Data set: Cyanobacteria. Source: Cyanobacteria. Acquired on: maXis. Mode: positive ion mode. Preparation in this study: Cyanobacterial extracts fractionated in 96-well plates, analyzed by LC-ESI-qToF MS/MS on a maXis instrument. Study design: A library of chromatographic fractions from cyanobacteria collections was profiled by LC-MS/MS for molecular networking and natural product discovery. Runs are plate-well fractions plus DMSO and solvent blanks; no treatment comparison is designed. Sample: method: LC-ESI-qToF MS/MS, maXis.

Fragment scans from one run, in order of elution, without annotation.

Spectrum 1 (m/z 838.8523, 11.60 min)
121.0965:9 158.9704:9 190.0578:11 204.9383:9 226.9526:100 266.1022:10 294.9307:11 308.1846:11 362.9285:21 373.2312:10 430.9134:25 464.2320:10 498.9456:11 500.9215:10 566.8916:31 567.9077:12 568.8282:11 634.8762:17 670.4149:10 702.8601:19 704.8585:9 770.8350:11

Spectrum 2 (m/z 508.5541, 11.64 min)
184.8910:7 220.0074:10 238.9529:9 250.2421:7 256.2645:16 257.2723:7 270.3132:7 284.2922:14 306.8931:7 357.0383:8 371.1545:9 371.8214:7 438.4667:8 441.2931:7 478.0168:10 492.4714:11 492.5642:7 505.5420:8 505.8155:7 506.2319:9 506.5663:10 508.5475:100

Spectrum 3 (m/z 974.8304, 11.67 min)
135.0031:7 200.9599:9 226.9516:100 294.9435:10 362.9265:19 430.9103:24 500.9071:7 511.5694:8 550.4275:8 566.8854:9 570.8653:9 620.8369:8 634.8690:16 646.7759:11 702.8549:24 714.7516:9 770.8542:9 813.7675:8 838.8318:14 839.3330:9 931.7498:10 971.4670:8

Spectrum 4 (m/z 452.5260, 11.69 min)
156.0134:83 181.9604:96 184.8877:77 214.2645:85 226.9480:69 256.2599:100 263.1228:85 281.2658:71 381.2979:69 385.1747:90 387.2478:71 398.4231:77 450.2419:100

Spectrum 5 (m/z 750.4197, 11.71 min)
693.3501:4 694.3484:3 695.3516:3 709.3830:100 710.3856:51 711.3813:43 712.3840:21 713.3890:5 746.8456:3 750.4095:7

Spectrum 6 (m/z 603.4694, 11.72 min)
146.9849:30 158.9661:31 226.9480:82 227.9601:29 289.1721:34 291.1899:100 292.2093:30 298.9122:32 313.2768:32 321.2371:46 332.9171:30 339.0093:30 362.9214:66 379.9281:30 422.8135:30 459.2322:30 577.8922:36 600.4814:40 600.5532:30 600.5853:31 600.9448:31 601.4442:43

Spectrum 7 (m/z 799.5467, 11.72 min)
109.0274:19 146.9970:12 158.9656:16 203.0640:13 216.1394:11 226.9509:46 243.0839:15 313.2757:23 314.2798:20 362.9252:14 430.9119:17 497.3114:100 498.3112:27 498.9037:22 499.3126:19 543.2919:47 544.2990:18 566.8876:16 566.8954:15 676.7576:13 793.9072:11 797.5259:11

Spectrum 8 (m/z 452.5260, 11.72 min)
158.9636:7 188.9863:5 200.2049:8 200.2497:7 212.2333:6 228.0653:5 243.2856:8 254.2787:5 279.2340:5 320.8626:7 326.9016:6 371.2495:7 385.1756:5 396.3807:6 413.2527:6 414.2750:6 417.8841:6 432.9742:5 452.5199:100

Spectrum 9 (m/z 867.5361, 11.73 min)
158.9652:11 226.9516:34 277.1360:8 299.0705:8 305.2147:9 321.8734:8 347.1898:8 353.2610:8 430.9076:20 437.1838:7 478.0818:9 494.5601:8 497.3075:25 543.2841:11 566.8841:8 634.8712:10 638.6581:7 799.5350:100 800.5400:65 801.5408:22 821.5140:14 865.6889:7

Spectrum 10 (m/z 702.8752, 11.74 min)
158.9642:41 159.0238:8 226.8407:9 226.9503:40 227.9511:8 307.1336:9 362.1407:9 362.9295:18 379.9240:8 430.9132:100 431.9187:14 451.2065:8 453.7891:8 479.2532:10 498.8938:11 505.5333:9 566.8943:19 572.4317:9 591.3854:19 632.8569:9 698.9733:8 700.3632:9

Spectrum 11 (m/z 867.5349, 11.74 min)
226.9500:23 249.0910:4 252.8782:4 276.1330:5 313.6979:4 362.9224:8 430.9121:5 480.5612:4 497.3084:15 543.2878:5 566.8911:12 634.8916:4 639.5034:5 661.8001:5 702.8689:5 799.5322:100 800.5345:41 801.5490:14 802.5319:6 821.5040:4 830.2892:5 832.2912:5

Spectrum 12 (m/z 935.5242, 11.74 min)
155.8995:12 226.9506:61 313.2664:12 362.9312:15 421.2516:13 441.2862:13 488.8649:11 497.3080:24 522.6111:16 543.2885:16 551.3438:12 583.2202:12 634.8598:13 635.0067:15 762.7076:12 770.8615:15 799.5303:100 800.5323:64 840.8225:12 919.5218:21 932.5615:12 932.8268:25

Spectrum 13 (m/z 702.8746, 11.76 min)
158.9624:57 175.1317:11 186.1271:10 225.1084:11 226.9503:100 273.1876:13 319.2178:13 362.9271:38 363.9320:11 418.1977:11 430.9118:98 431.9209:17 449.3315:10 498.9025:34 566.8870:40 619.2959:14 631.4766:12 632.4796:13 634.8615:17 644.5266:11 683.5474:10 699.4984:11

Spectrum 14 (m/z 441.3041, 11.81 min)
147.1150:8 226.9422:7 242.2805:7 243.2574:8 270.9874:8 275.0984:8 299.3214:10 303.9811:10 371.1633:7 394.4527:9 396.8911:10 400.8585:8 403.2690:7 417.1922:9 438.1575:6 438.5020:65 438.7035:9 438.7724:10 438.8619:11 439.3136:8 439.5054:59 441.2975:100

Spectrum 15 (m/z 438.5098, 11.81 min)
185.8852:4 214.2180:7 233.0392:4 242.2915:4 284.2917:4 284.3387:6 298.3236:4 370.1530:5 371.1669:7 435.2046:5 438.5039:100

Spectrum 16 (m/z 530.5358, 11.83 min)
129.0638:11 158.9628:11 204.1118:14 217.1550:12 226.9503:100 243.9370:11 258.8972:14 265.1894:11 294.9482:21 306.8885:13 320.8577:13 362.9225:27 391.0319:11 430.9174:13 460.8695:10 463.3778:13 488.8716:11 491.8730:10 492.9815:12 493.8481:12 525.0935:11 528.5529:40

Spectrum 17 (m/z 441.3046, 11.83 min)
200.9480:12 234.9963:9 286.3113:12 371.1616:10 373.1717:9 380.7222:15 413.1923:9 438.5014:100 439.1984:12 439.2777:11 439.5022:65

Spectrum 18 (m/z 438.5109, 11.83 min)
158.9604:89 185.8846:63 186.1807:74 186.2321:69 215.2616:71 226.9566:58 270.3154:66 295.1343:75 315.1718:83 371.1521:100 371.8080:72 406.2108:74 432.8316:55 436.2669:69

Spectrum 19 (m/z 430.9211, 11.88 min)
123.8629:7 156.0660:6 158.9616:26 182.8909:4 196.9401:5 225.0247:4 226.9519:100 227.9588:11 228.9556:16 229.0884:5 229.2782:4 249.1852:4 294.9366:4 362.9205:5 428.3090:4 428.3669:5 429.3209:5

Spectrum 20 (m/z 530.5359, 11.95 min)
158.9625:47 226.9493:100 252.8870:10 270.9776:10 277.1721:11 296.3263:11 307.1401:10 329.2372:13 356.8947:11 362.9290:11 394.8916:10 397.2326:10 399.3576:11 430.9109:13 460.0253:9 496.3295:14 497.4475:9 527.9460:9 528.4365:8 528.5548:53

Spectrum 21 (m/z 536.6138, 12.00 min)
129.9883:8 159.9788:9 177.0541:10 199.1133:9 213.9123:9 226.9514:18 245.1111:9 258.2835:11 282.3322:11 285.2993:8 297.2761:8 356.9474:8 363.7784:11 404.9054:10 441.2878:8 450.2298:8 451.5103:10 490.5379:8 494.5442:9 533.4193:10 534.5532:17 536.6110:100

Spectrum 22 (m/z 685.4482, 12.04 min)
226.9525:100

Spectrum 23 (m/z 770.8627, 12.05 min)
108.0836:7 113.1088:7 158.9626:71 218.9158:10 226.9505:100 230.9230:8 263.1260:7 286.2441:9 299.2040:8 362.9223:40 430.9165:27 473.0675:14 498.9009:49 499.8903:7 522.6117:8 531.2557:7 566.8897:29 634.8727:7 635.8861:8 701.3308:7 734.2991:8 768.7914:10

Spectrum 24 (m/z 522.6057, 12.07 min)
131.9633:3 162.9379:3 185.1183:4 186.8881:3 200.9601:3 226.2564:3 249.1192:3 270.2852:6 270.3133:6 286.3024:3 298.3103:3 320.8555:7 330.8394:3 336.9310:3 344.9201:3 385.3084:3 388.8581:4 464.5275:3 481.5209:4 506.4778:3 520.4131:3 522.5984:100

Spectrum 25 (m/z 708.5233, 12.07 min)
158.9588:6 216.9214:7 301.2048:6 384.1412:6 439.2056:26 440.2086:8 495.2656:100 496.2685:21 497.2706:8 538.3452:8 551.3267:37 552.3294:17 607.4005:16 608.3973:15 640.4146:6 651.5027:7 663.4581:60 664.4545:35 665.4478:13 672.2347:8 706.5181:6 708.5135:64

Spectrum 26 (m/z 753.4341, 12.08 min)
159.9689:5 226.9513:11 321.0373:4 346.2040:5 410.9275:5 554.8918:4 578.3611:5 600.8667:4 615.8192:4 631.4306:4 685.4376:100 686.4424:31 688.4395:5 709.3817:20 710.3840:9 711.3799:13 711.4932:5 712.3887:5 727.4633:6 728.4672:7 751.3320:4 751.5265:9

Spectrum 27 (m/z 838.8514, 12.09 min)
107.9656:9 158.9625:32 173.0779:22 174.1263:10 175.1217:21 177.1358:19 189.9637:10 207.9602:10 226.9513:100 294.9397:19 362.9248:30 430.9116:57 498.9038:17 566.8848:77 567.8862:14 631.4816:9 634.8813:13 663.5603:9 702.8581:66 703.8747:18 770.8524:26 836.7270:11

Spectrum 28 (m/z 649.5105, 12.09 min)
138.0268:21 139.0355:17 181.0468:12 211.0558:17 225.0777:10 226.9509:12 242.9187:12 314.1270:11 317.1574:10 337.2095:9 351.2464:10 365.2258:10 378.9111:10 394.2662:10 446.8861:11 447.9049:10 450.3513:9 508.5477:10 569.3766:11 631.4910:23 647.4227:20 649.5036:100

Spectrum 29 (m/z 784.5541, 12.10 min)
106.9526:9 107.0761:7 118.0871:9 118.1219:23 119.1245:13 122.0550:8 122.0955:100 123.0910:14 124.0862:21 125.1083:8 158.9605:7 226.9512:23 298.9284:8 424.2662:9 430.9139:10 446.8819:11 447.9112:11 452.7917:7 551.3193:16 649.5068:16 685.4323:22 686.4388:18

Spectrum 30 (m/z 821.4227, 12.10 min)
110.1104:11 142.9416:10 157.0940:11 158.0947:11 158.1383:10 164.1514:11 226.9504:33 309.1449:11 362.9256:18 363.9218:9 493.8706:10 565.4795:11 569.2199:10 685.4351:100 686.4348:71 687.4465:20 701.7836:10 719.9049:11 726.4521:13 727.4579:10 754.4440:11 819.5774:21

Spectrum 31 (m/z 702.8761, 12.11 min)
158.9630:21 162.9524:7 226.9504:100 242.9183:7 294.9369:7 329.2470:7 362.9260:17 363.9314:11 430.9107:89 431.9263:8 432.9139:10 439.2233:8 495.2621:11 498.9019:33 551.3434:11 566.8855:14 619.3001:10 634.8749:13 635.3498:7 663.4483:11 686.4188:7 699.5280:8

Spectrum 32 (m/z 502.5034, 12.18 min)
158.9668:16 162.0471:26 184.8892:19 226.9510:52 227.9484:21 249.9111:21 284.9531:20 292.1577:20 294.9368:19 320.8799:17 362.9170:21 386.8526:26 392.4235:18 431.9305:21 465.2178:24 499.3891:26 499.4825:20 500.3698:34 500.5172:100 500.8045:27

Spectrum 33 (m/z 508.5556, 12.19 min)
137.0690:48 144.1320:49 146.1221:56 233.9151:43 254.2783:49 256.2562:62 257.2704:53 282.3118:100 284.2950:92 284.8523:56 285.2925:47 313.3274:51 370.1683:42 371.1646:92 406.7737:44 412.1907:41 423.4802:42 441.1413:44 441.2968:46 450.5253:59 464.4754:54 505.9487:43

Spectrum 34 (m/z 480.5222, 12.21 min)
228.2294:100 229.2384:36 243.9373:32 250.9533:35 256.2644:46 270.2863:35 282.3181:37 284.3047:39 312.3343:38 340.3630:37 371.1526:30 412.9583:35 416.2733:33 439.4035:32 440.1255:35 441.3029:83 442.2974:41 445.6838:29 445.7973:49 451.4884:38 464.5178:30 478.5347:29

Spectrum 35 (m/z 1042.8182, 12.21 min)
158.9613:27 226.9519:100 362.9254:34 430.9144:20 437.1493:12 494.5616:19 512.3747:13 566.9005:14 635.8859:12 681.3561:12 767.0980:11 770.8654:20 771.8625:15 772.8804:11 811.4514:16 837.5024:15 839.4810:12 840.5216:11 876.3520:11 906.8195:33 974.8077:12 1042.8186:14

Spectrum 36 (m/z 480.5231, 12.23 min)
158.9634:40 172.1730:39 204.9664:40 228.2301:43 243.9378:41 256.1513:44 256.2639:81 268.1511:51 268.2946:43 318.1621:33 326.3402:44 343.1147:41 352.3560:36 369.2042:44 413.2584:36 441.3003:100 442.2985:34 445.2814:38 449.2760:44 461.0121:42 464.6645:50 478.5239:43

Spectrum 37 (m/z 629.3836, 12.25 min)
90.9775:14 158.9657:9 205.1519:8 226.9516:23 274.0533:7 353.8261:8 355.0739:9 362.9234:11 378.3005:7 411.9287:7 417.2212:6 430.9101:8 464.5233:8 466.5477:9 497.0132:7 559.3030:7 560.4097:7 560.5605:7 584.5186:7 599.3553:10 626.6734:9 629.3746:100

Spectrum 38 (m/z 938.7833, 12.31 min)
133.0995:9 146.1557:9 226.9508:100 227.9554:12 242.9368:10 276.0861:9 276.1721:10 277.1772:16 305.1792:11 322.7006:10 362.9253:15 430.9110:11 522.6006:16 566.8896:15 626.2370:9 634.8799:18 743.4478:10 802.5695:9 812.4899:9 858.5909:9 892.8206:10 918.5157:10

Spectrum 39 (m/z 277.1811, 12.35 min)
85.8667:7 107.9659:7 194.0000:7 212.0158:7 236.0571:7 237.0550:9 254.0612:18 255.0707:6 256.0590:11 275.1263:7 275.1598:6 277.1773:100

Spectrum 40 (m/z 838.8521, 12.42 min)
158.9621:29 173.0773:9 226.9492:100 227.9517:12 270.9814:8 291.1951:8 294.9366:16 362.9277:34 430.9107:63 566.8867:28 583.2498:36 584.2606:23 585.2479:13 585.4455:9 634.8671:37 667.8480:9 702.8655:54 703.8589:10 770.8501:22 796.8049:9 835.4836:8 836.7900:7

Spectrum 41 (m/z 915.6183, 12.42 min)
213.1353:27 226.9486:39 249.1654:31 302.8952:36 343.2280:29 362.9216:42 430.9077:30 441.2853:50 447.9174:29 454.4787:27 494.5585:37 495.5554:35 566.8953:29 659.3563:100 660.3619:32 716.5815:28 811.4897:41 854.4380:28 896.8201:28 912.6425:29 912.7206:39 913.7262:43

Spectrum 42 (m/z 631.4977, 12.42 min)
142.9394:13 158.9623:35 194.8584:11 226.9491:87 227.9581:10 247.1713:12 294.9358:13 319.2165:11 321.2502:11 362.9283:100 430.9099:73 431.9172:14 461.0279:11 464.3801:10 465.8867:14 498.8992:23 559.8612:11 588.5219:12 591.4661:12 627.5333:12 628.3865:11 629.5162:12

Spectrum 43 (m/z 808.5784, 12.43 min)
73.0752:16 91.0379:15 101.1126:13 146.1167:100 147.1178:42 148.1112:13 158.9622:24 226.9493:59 270.9868:12 273.1797:13 301.2090:12 334.9708:14 362.9287:32 555.2194:59 556.2212:18 583.2499:67 584.2605:28 711.3432:15 751.5109:16 804.5655:14 805.3900:19 806.4691:13

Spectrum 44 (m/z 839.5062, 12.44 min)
158.9635:17 226.9494:100 270.9835:12 280.2315:8 294.9327:10 362.9241:33 430.9129:44 498.8957:39 566.8860:63 567.8864:10 583.2496:37 584.0351:8 584.2540:22 585.2690:11 585.4372:11 601.2062:9 634.8749:24 702.8669:41 704.8710:8 770.8501:9 837.4667:25 837.6434:9

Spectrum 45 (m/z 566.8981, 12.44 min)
156.9842:9 158.9634:59 160.9616:8 163.1507:8 179.9788:8 226.9497:100 233.0508:7 254.2809:8 259.0254:10 267.2743:7 282.3117:9 294.9354:27 296.9493:9 362.9265:62 430.9149:32 432.9078:13 466.5297:16 467.5341:8 478.5413:11 492.5663:11 523.5577:8 532.3518:9

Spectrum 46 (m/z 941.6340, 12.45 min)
158.9634:32 207.1371:15 226.9493:100 294.9374:18 345.0260:20 347.0956:19 362.9285:24 430.9141:36 466.5432:22 494.5782:17 522.5909:17 566.8820:24 634.8748:21 659.3628:22 661.3776:20 685.3740:48 702.8568:19 775.5598:15 779.5501:20 811.4515:25 839.0712:20 939.6100:20

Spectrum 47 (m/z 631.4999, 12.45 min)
158.9619:71 226.9504:100 227.9462:15 261.1406:10 294.9380:18 337.2695:12 344.8522:13 362.9262:54 372.0922:11 378.2216:11 425.1436:13 428.9316:12 430.9136:74 431.9285:10 498.9028:49 499.9218:10 562.8412:12 583.2562:12 628.4009:10 628.5356:11 629.4616:10 629.5390:11

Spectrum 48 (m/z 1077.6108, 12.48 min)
158.9602:7 216.9085:9 226.9539:15 242.9274:7 294.9425:8 430.9178:8 466.5467:8 494.5642:8 543.2948:7 634.8698:8 657.5178:8 660.3942:9 702.9004:7 736.6287:7 811.4533:9 839.4778:9 937.4106:8 941.6152:100 942.6161:74 943.6217:18 944.6359:8 1042.8054:7

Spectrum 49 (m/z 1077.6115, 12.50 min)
158.9608:5 226.9503:11 327.0052:5 345.1745:5 362.9268:5 430.9142:6 431.9302:5 466.2225:6 466.5363:6 494.5702:6 634.8850:5 811.4594:7 840.4910:12 901.4167:6 941.4987:7 941.6131:100 942.6178:58 943.6228:12 944.6302:7 1020.6510:5 1031.5797:5 1075.7601:6
